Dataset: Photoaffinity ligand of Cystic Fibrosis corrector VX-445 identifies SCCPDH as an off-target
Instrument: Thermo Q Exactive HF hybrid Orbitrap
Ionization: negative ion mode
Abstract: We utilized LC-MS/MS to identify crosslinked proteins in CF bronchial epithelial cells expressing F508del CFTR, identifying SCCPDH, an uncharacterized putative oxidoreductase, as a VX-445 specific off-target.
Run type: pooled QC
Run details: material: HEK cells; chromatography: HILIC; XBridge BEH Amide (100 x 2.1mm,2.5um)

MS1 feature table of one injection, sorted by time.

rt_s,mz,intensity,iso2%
184,265.083,2.4e4,-
185,190.949,1.9e4,-
186,269.026,2.9e4,-
186,89.027,9.7e4,-
187,160.061,3.5e4,-
187,89.009,1.9e4,-
187,106.041,1.0e5,-
188,106.041,6.9e4,-
188,135.031,5.2e4,-
189,300.963,1.7e4,-
190,106.041,4.8e4,-
192,106.041,5.8e4,-
192,148.979,2.0e4,-
195,289.068,2.6e4,-
196,357.055,2.3e4,-
196,243.062,9.7e4,-
196,279.039,9.0e4,-
196,281.036,3.2e4,-
196,333.094,1.4e5,-
196,306.058,5.2e4,-
196,210.999,1.6e4,-
198,115.920,1.7e4,-
198,162.042,2.8e4,-
198,106.041,6.5e4,-
200,329.085,4.7e4,-
200,313.099,3.1e4,-
200,302.066,1.3e5,30
201,380.083,2.4e4,-
202,106.041,9.9e4,-
202,87.009,1.0e5,-
202,112.051,1.7e4,-
204,106.041,6.6e4,-
206,230.960,1.7e4,-
206,88.012,1.7e4,-
206,171.946,4.9e4,-
206,267.010,1.9e4,-
207,171.986,2.0e4,-
207,154.996,2.8e4,-
208,151.026,8.6e4,-
208,197.007,2.7e4,-
208,199.022,1.0e5,-
210,106.041,5.7e4,-
211,261.089,7.8e4,-
216,106.041,5.2e4,-
219,157.036,1.1e5,-
219,170.978,2.6e4,-
220,106.041,6.6e4,-
223,106.041,7.3e4,-
224,106.041,7.9e4,-
225,173.045,2.6e4,-
226,106.041,9.6e4,-
227,269.006,1.6e4,-
232,106.040,7.9e4,-
233,292.987,2.4e4,-
233,307.113,1.9e4,-
234,157.011,1.2e5,-
234,194.103,5.7e4,-
237,94.981,3.1e4,-
238,225.000,3.2e4,-
240,394.891,1.8e4,-
240,316.948,1.7e4,-
241,106.041,8.7e4,-
241,345.017,1.9e4,-
241,216.993,1.7e4,-
241,202.993,2.9e4,-
241,180.973,2.2e4,-
241,102.949,1.9e4,-
241,174.956,2.1e4,-
242,146.923,4.4e4,-
242,326.904,2.5e4,-
242,237.000,2.2e4,-
242,346.996,1.9e4,-
242,328.904,1.8e4,-
242,190.928,1.2e5,-
242,146.965,8.9e4,-
242,136.862,7.9e4,-
242,159.007,2.5e4,-
242,258.916,2.3e4,-
242,369.035,2.2e4,-
242,221.004,2.0e4,-
242,145.007,2.0e4,-
242,146.938,8.0e4,-
242,144.991,7.9e4,-
242,291.008,7.5e4,-
242,235.926,6.7e4,-
242,273.017,5.5e4,-
242,276.992,4.5e4,-
242,257.006,3.1e4,-
242,223.020,2.9e4,-
242,365.024,2.7e4,-
242,451.038,2.6e4,-
242,171.007,2.3e4,-
242,205.009,2.2e4,-
242,95.025,2.0e4,-
242,104.995,2.0e4,-
242,369.018,2.0e4,-
242,283.021,1.9e4,-
242,315.028,1.8e4,-
242,148.918,1.8e4,-
242,186.922,1.8e4,-
